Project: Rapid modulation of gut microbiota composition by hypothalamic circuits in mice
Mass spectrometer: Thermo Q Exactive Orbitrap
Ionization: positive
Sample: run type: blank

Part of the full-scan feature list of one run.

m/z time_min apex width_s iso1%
275.9806 11.61 6.1e4 13 -
372.9848 11.61 5.6e4 19 -
83.0687 11.61 4.0e4 52 -
135.0791 11.61 3.4e4 94 -
279.9756 11.61 3.1e4 13 -
440.9717 11.61 2.6e4 19 -
257.9934 11.61 2.4e4 13 -
238.9070 11.61 2.1e4 29 -
433.9376 11.61 1.8e4 16 -
168.1131 11.61 1.7e4 138 -
382.9399 11.61 1.6e4 13 -
163.1327 11.61 1.5e4 42 -
101.1073 11.61 1.4e4 29 -
117.0739 11.61 1.3e4 107 -
158.0928 11.61 1.3e4 19 -
124.0585 11.61 1.1e4 49 -
150.0913 11.61 1.1e4 29 -
131.5334 11.61 1.0e4 29 -
120.0556 11.66 2.6e5 926 -
103.9551 11.66 1.2e5 48 -
87.0552 11.66 1.0e5 190 -
423.9819 11.66 6.7e4 16 -
105.0386 11.66 6.3e4 39 -
97.0760 11.66 6.3e4 187 -
105.0461 11.66 5.2e4 23 -
65.0130 11.66 4.6e4 122 -
372.8815 11.66 4.5e4 19 -
362.9560 11.66 3.3e4 16 -
306.8941 11.66 2.8e4 36 -
389.9748 11.66 2.8e4 16 -
95.0357 11.66 2.8e4 213 -
440.8690 11.66 2.8e4 32 -
105.0135 11.66 2.4e4 113 -
82.0264 11.66 2.1e4 42 -
141.9834 11.66 2.0e4 29 -
389.8714 11.66 2.0e4 39 -
140.0930 11.66 1.7e4 88 -
182.9894 11.66 1.6e4 32 -
100.0869 11.66 1.3e4 19 -
160.9681 11.66 1.3e4 32 -
155.1178 11.66 1.3e4 39 -
305.1567 11.66 1.2e4 32 -
119.0815 11.66 1.2e4 19 -
327.2007 11.66 1.1e4 42 -
154.1226 11.66 1.0e4 61 -
151.0867 11.66 9.8e3 26 -
144.9357 11.66 9.6e3 29 -
243.9414 11.72 3.5e5 29 -
175.9542 11.72 3.4e5 29 -
311.9287 11.72 1.3e5 26 -
304.8940 11.72 1.2e5 16 -
218.9196 11.72 5.0e4 26 -
447.9034 11.72 3.5e4 49 -
328.9186 11.72 3.0e4 55 -
91.0416 11.72 2.2e4 80 -
457.8589 11.72 2.0e4 36 -
228.9554 11.72 1.8e4 39 -
303.8971 11.72 1.8e4 36 -
396.9064 11.72 1.6e4 16 -
301.8999 11.77 3.2e4 42 -
226.0742 11.77 2.6e4 29 -
84.0574 11.83 4.4e5 26 -
106.0394 11.83 7.8e4 129 -
64.0142 11.83 6.0e4 61 -
172.9797 11.83 4.8e4 29 -
498.9008 11.83 4.6e4 29 -
199.9906 11.83 3.2e4 62 -
352.8971 11.83 3.1e4 36 -
566.8880 11.83 1.9e4 16 -
268.9615 11.83 1.9e4 48 -
118.1226 11.83 1.1e4 26 -
294.9386 11.88 3.9e5 26 5
258.9815 11.88 3.1e5 13 -
132.0032 11.88 2.7e5 29 -
362.9260 11.88 2.1e5 26 -
216.9225 11.88 1.5e5 29 -
83.0406 11.88 1.3e5 26 -
430.9134 11.88 9.5e4 29 -
379.9161 11.88 8.7e4 26 -
284.9097 11.88 5.3e4 45 -
240.9669 11.88 3.3e4 23 -
76.0394 11.88 3.0e4 42 -
64.0300 11.88 2.4e4 103 -
105.0140 11.88 2.0e4 71 -
65.0193 11.93 2.5e5 145 -
142.1225 11.93 8.2e4 23 -
128.9534 11.93 2.6e4 16 -
169.0971 11.93 2.5e4 150 -
81.0522 11.93 2.2e4 26 -
83.0820 11.93 1.7e4 33 -
115.0501 11.93 1.4e4 48 -
198.9566 11.93 1.4e4 23 -
123.0997 11.93 1.2e4 23 -
172.0669 11.99 3.6e5 16 -
130.1087 11.99 7.7e4 90 -
81.0256 11.99 5.5e4 42 -
139.1229 11.99 1.6e4 29 -
222.0080 12.04 4.2e5 16 -
289.9953 12.04 3.4e5 16 -
238.9981 12.04 3.2e5 10 -
216.0308 12.04 9.6e4 13 -
357.9826 12.04 9.3e4 16 -
112.0612 12.04 3.6e4 10 -
159.0997 12.04 1.5e4 71 -
202.1226 12.04 1.0e4 23 -
66.0340 12.10 2.8e5 64 -
92.0464 12.10 8.6e4 13 -
314.0503 12.10 8.3e4 10 -
336.0323 12.10 6.8e4 10 -
82.0526 12.10 6.7e4 19 -
106.0495 12.10 5.6e4 19 -
425.9695 12.10 5.4e4 13 -
150.0137 12.10 3.2e4 13 -
296.9566 12.10 3.0e4 16 -
493.9572 12.10 2.4e4 13 -
85.0841 12.10 2.2e4 23 -
166.0974 12.10 2.1e4 219 -
170.1287 12.10 2.0e4 109 -
158.0927 12.10 1.9e4 115 -
128.0706 12.10 1.4e4 29 -
136.0757 12.10 1.4e4 23 -
126.1026 12.15 1.3e4 77 -
138.0519 12.20 4.3e4 48 -
64.0295 12.20 2.7e4 68 -
105.0708 12.20 2.3e4 100 -
251.0063 12.26 2.3e5 26 -
205.0009 12.26 2.0e5 35 -
272.9881 12.26 1.8e5 22 -
83.0808 12.26 1.8e5 55 -
365.0308 12.26 1.2e5 23 -
340.9755 12.26 8.6e4 16 -
142.1226 12.26 8.0e4 38 -
343.0487 12.26 7.2e4 26 -
357.9655 12.26 4.6e4 16 -
139.0505 12.26 3.7e4 32 -
387.0123 12.26 3.3e4 26 -
350.9306 12.26 3.3e4 26 -
408.9628 12.26 3.3e4 13 -
321.0666 12.26 3.2e4 23 -
471.9901 12.26 2.7e4 19 -
425.9534 12.26 2.3e4 13 -
450.0077 12.26 2.2e4 32 -
182.0156 12.26 1.8e4 42 -
141.0594 12.26 1.5e4 23 -
148.0967 12.26 1.4e4 32 -
288.9619 12.26 1.3e4 19 -
157.1335 12.26 1.3e4 32 -
134.0811 12.26 1.3e4 45 -
184.1079 12.26 1.2e4 26 -
267.9964 12.31 2.6e5 48 -
289.9783 12.31 1.9e5 45 -
83.0393 12.31 1.1e5 19 -
240.9774 12.31 5.8e4 42 -
305.9522 12.31 2.7e4 74 -
303.8969 12.31 1.8e4 54 -
71.0604 12.31 1.7e4 90 -
330.9471 12.31 1.6e4 16 -
104.9923 12.31 1.6e4 36 -
396.9061 12.31 1.5e4 16 -
144.1131 12.31 1.3e4 45 -
139.0979 12.36 1.1e4 23 -
60.0810 12.42 1.3e5 87 -
83.0661 12.42 8.1e4 19 -
301.8997 12.42 2.0e4 29 -
125.0820 12.42 2.0e4 233 -
367.9210 12.42 2.0e4 48 -
146.0811 12.42 1.7e4 240 -
220.9748 12.42 1.7e4 35 -
270.9773 12.42 1.4e4 19 -
240.9020 12.42 1.3e4 45 -
70.0652 12.42 1.3e4 42 -
74.0601 12.47 2.2e5 77 -
374.9558 12.47 5.0e4 45 -
234.0008 12.47 3.8e4 54 -
198.9930 12.47 3.4e4 67 -
347.9367 12.47 3.3e4 26 -
152.0818 12.47 2.5e4 103 -
87.0915 12.47 1.9e4 71 -
144.0768 12.47 1.9e4 166 -
272.9147 12.47 1.8e4 112 -
216.9805 12.47 1.5e4 42 -
222.1124 12.47 1.5e4 16 -
308.8895 12.47 1.3e4 22 -
111.0202 12.47 1.1e4 36 -
60.0447 12.53 1.8e5 26 -
81.0473 12.53 1.6e5 29 -
103.9551 12.53 1.2e5 19 -
282.9435 12.53 4.9e4 38 -
262.9594 12.53 4.8e4 38 -
283.9703 12.53 4.1e4 26 -
130.0975 12.53 3.5e4 115 -
128.9534 12.53 2.7e4 29 -
242.9745 12.53 2.5e4 48 -
340.9602 12.53 2.2e4 57 -
149.9967 12.53 2.1e4 153 -
156.1131 12.53 2.0e4 173 -
264.9565 12.53 1.8e4 29 -
266.9799 12.53 1.5e4 35 -
353.0039 12.53 1.4e4 29 -
131.1178 12.53 1.4e4 74 -
151.0865 12.53 1.3e4 29 -
386.8478 12.53 1.1e4 26 -
83.0400 12.58 1.7e5 80 -
82.0526 12.58 7.4e4 22 -
260.9315 12.58 6.5e4 99 -
82.0264 12.58 1.7e4 61 -
207.9506 12.58 1.5e4 51 -
153.0770 12.58 1.1e4 26 -
129.1021 12.63 2.1e5 16 -
60.0810 12.63 1.5e5 13 -
144.9878 12.63 2.9e4 35 -
150.9322 12.63 2.3e4 42 -
155.1177 12.63 2.1e4 35 -
171.1127 12.63 1.8e4 38 -
390.9295 12.63 1.8e4 19 -
232.8965 12.63 1.7e4 29 -
206.9518 12.63 1.7e4 45 -
139.1230 12.63 1.7e4 115 -
106.0862 12.63 1.6e4 35 -
101.1074 12.63 1.4e4 16 -
260.9617 12.69 5.0e4 64 -
83.0684 12.69 4.4e4 32 -
321.8840 12.69 4.4e4 182 -
233.9706 12.69 3.6e4 22 -
238.9070 12.69 2.7e4 115 -
132.0555 12.69 1.8e4 180 -
261.1305 12.69 1.3e4 106 -
238.9796 12.69 1.2e4 19 -
123.0997 12.69 1.1e4 32 -
105.0456 12.74 4.0e4 64 -
88.0506 12.74 1.9e4 67 -
127.0613 12.74 1.5e4 38 -
291.9593 12.74 1.5e4 48 -
168.0767 12.74 1.1e4 19 -
60.0447 12.79 1.8e5 45 -
103.9551 12.79 1.2e5 86 -
92.0706 12.79 2.6e4 96 -
235.9097 12.79 2.2e4 205 -
100.0869 12.79 2.0e4 29 -
190.9791 12.79 1.9e4 45 -
165.1022 12.79 1.2e4 19 -
126.0549 12.84 1.6e4 25 -
89.0685 12.90 1.9e5 16 -
133.0195 12.90 3.8e4 13 -
119.0815 12.90 1.4e4 86 -
222.1122 12.95 1.4e4 45 -
172.9142 12.95 1.4e4 13 -
277.9518 12.95 1.3e4 54 -
74.0601 13.00 2.5e5 38 -
82.0526 13.00 5.8e4 13 -
294.8651 13.00 2.7e4 64 -
95.0855 13.00 2.4e4 128 -
252.1438 13.00 1.9e4 16 -
210.9493 13.00 1.8e4 29 -
92.0464 13.00 1.2e4 19 -
223.0145 13.00 1.2e4 13 -
83.0804 13.06 1.6e5 22 -
115.0501 13.06 1.3e4 83 -
172.1079 13.06 1.0e4 22 -
142.1225 13.11 1.5e5 13 -
144.9880 13.11 2.9e4 29 -
140.0930 13.11 2.1e4 115 -
61.0844 13.11 1.7e4 22 -
146.0924 13.11 1.7e4 45 -
203.9711 13.11 1.7e4 38 -
157.1416 13.11 1.3e4 25 -
122.0844 13.16 1.6e5 67 -
81.0474 13.16 1.5e5 38 -
134.0633 13.16 1.0e5 137 14
179.1035 13.16 6.1e4 35 -
167.9224 13.16 5.1e4 166 -
362.8988 13.16 3.4e4 121 -
105.0466 13.16 3.1e4 45 -
223.8838 13.16 2.6e4 153 -
144.1382 13.16 2.1e4 140 -
133.9823 13.16 1.5e4 48 -
301.8998 13.16 1.3e4 19 -
133.1052 13.16 1.1e4 19 -
66.0340 13.22 2.5e5 80 -
165.9254 13.22 1.6e5 169 -
96.0574 13.22 7.2e4 221 -
191.9280 13.22 4.7e4 150 -
190.0198 13.22 2.5e4 144 -
126.1276 13.22 2.3e4 109 -
276.9053 13.22 2.2e4 67 -
70.0652 13.22 1.8e4 102 -
83.0744 13.22 1.8e4 86 -
196.1260 13.22 1.6e4 45 -
222.1486 13.22 1.5e4 64 -
126.0775 13.22 1.5e4 57 -
71.0604 13.22 1.5e4 32 -
337.8772 13.22 1.2e4 26 -
155.1177 13.22 1.2e4 32 -
110.0600 13.27 6.1e4 134 -
183.9851 13.27 2.1e4 86 -
117.0739 13.27 1.8e4 96 -
150.0913 13.27 1.6e4 32 -
78.0673 13.27 1.3e4 38 -
403.8382 13.27 9.8e3 38 -
267.9624 13.32 6.8e4 137 -
130.1087 13.32 6.1e4 243 -
135.0028 13.32 3.8e4 192 -
144.9773 13.32 2.5e4 76 -
143.1178 13.32 2.1e4 141 -
123.0915 13.32 1.7e4 105 -
142.0863 13.32 1.7e4 57 -
608.3844 13.32 1.6e4 22 -
91.0416 13.32 1.6e4 29 -
213.9414 13.32 1.5e4 96 -
249.8978 13.32 1.4e4 41 -
72.0445 13.32 1.2e4 26 -
115.1229 13.32 1.2e4 92 -
96.0637 13.38 4.1e5 92 -
82.0526 13.38 6.6e4 48 -
105.9533 13.38 6.0e4 122 -
89.0708 13.38 4.7e4 54 -
149.0709 13.38 2.2e4 156 -
208.1330 13.38 1.5e4 29 -
250.1775 13.38 1.2e4 57 -
123.0997 13.38 1.1e4 38 -
192.9444 13.43 3.7e5 166 -
209.9459 13.43 2.3e5 233 -
79.0417 13.43 1.8e5 513 -
60.0810 13.43 1.6e5 131 -
83.0806 13.43 1.6e5 22 -
250.9027 13.43 8.2e4 169 -
250.9723 13.43 7.1e4 172 -
236.9067 13.43 5.0e4 182 -
318.8606 13.43 2.7e4 70 -
171.1128 13.43 1.3e4 54 -
100.0869 13.43 1.3e4 32 -
240.0963 13.43 1.2e4 29 -
185.9889 13.43 1.2e4 32 -
354.9313 13.43 1.2e4 45 -
153.1022 13.48 1.8e4 35 -
156.9483 13.48 1.6e4 118 -
164.1070 13.48 1.3e4 38 -
136.0616 13.59 4.6e4 22 -
311.8552 13.59 2.3e4 150 -
190.9791 13.59 1.7e4 67 -
130.1226 13.59 1.5e4 105 -
67.0427 13.59 1.3e4 35 -
67.0418 13.64 4.0e5 54 -
74.0601 13.64 2.5e5 54 -
277.9217 13.64 1.1e5 160 -
138.0580 13.64 1.0e5 29 -
81.0494 13.64 2.7e4 29 -
283.1744 13.64 1.9e4 118 -
252.9727 13.64 1.3e4 45 -
184.0732 13.64 1.3e4 38 -
85.0842 13.64 1.2e4 22 -
146.0925 13.64 1.1e4 13 -
60.0447 13.69 1.8e5 25 -
95.0240 13.69 3.3e4 1170 -
120.0476 13.69 2.5e4 25 -
65.0262 13.69 2.1e4 147 -
106.0862 13.69 1.5e4 54 -
131.1178 13.69 1.3e4 19 -
780.2143 13.69 1.2e4 25 -
129.0522 13.69 1.1e4 35 -
124.1000 13.75 1.8e5 22 -
226.8778 13.75 2.4e4 19 -
84.0439 13.75 1.8e4 19 -
95.0361 13.75 1.7e4 32 -
211.9515 13.75 1.6e4 93 -
197.9799 13.75 1.3e4 144 -
98.9188 13.75 1.3e4 19 -
420.8571 13.75 1.3e4 51 -
313.9282 13.75 1.2e4 16 -
183.9819 13.75 1.1e4 25 -
174.9533 13.80 2.7e4 160 -
184.9329 13.80 1.1e4 22 -
318.8876 13.85 1.7e4 25 -
156.1019 13.85 1.1e4 38 -
64.0182 13.91 1.9e4 41 -
83.0712 13.96 2.5e4 48 -
183.8964 13.96 2.2e4 118 -
100.0722 13.96 1.8e4 41 -
124.0586 13.96 1.4e4 35 -
108.0567 13.96 1.3e4 29 -
65.0193 14.01 1.2e5 253 -
89.0708 14.01 4.5e4 48 -
139.9146 14.01 2.4e4 137 -
83.0734 14.01 1.7e4 86 -
152.1182 14.01 1.5e4 57 -
111.0202 14.01 1.5e4 41 -
372.8658 14.01 1.4e4 45 -
268.8737 14.01 1.4e4 57 -
232.1693 14.01 1.1e4 25 -
211.9463 14.06 2.8e4 125 -
164.9299 14.06 2.4e4 147 -
253.8967 14.06 2.2e4 172 -
311.9286 14.06 1.6e4 61 -
299.9122 14.06 1.5e4 102 -
168.1132 14.06 1.1e4 35 -
213.9827 14.12 9.5e4 195 -
183.9888 14.12 8.1e4 275 -
82.0526 14.12 5.9e4 19 -
240.9435 14.12 5.2e4 144 -
338.8741 14.12 2.4e4 128 -
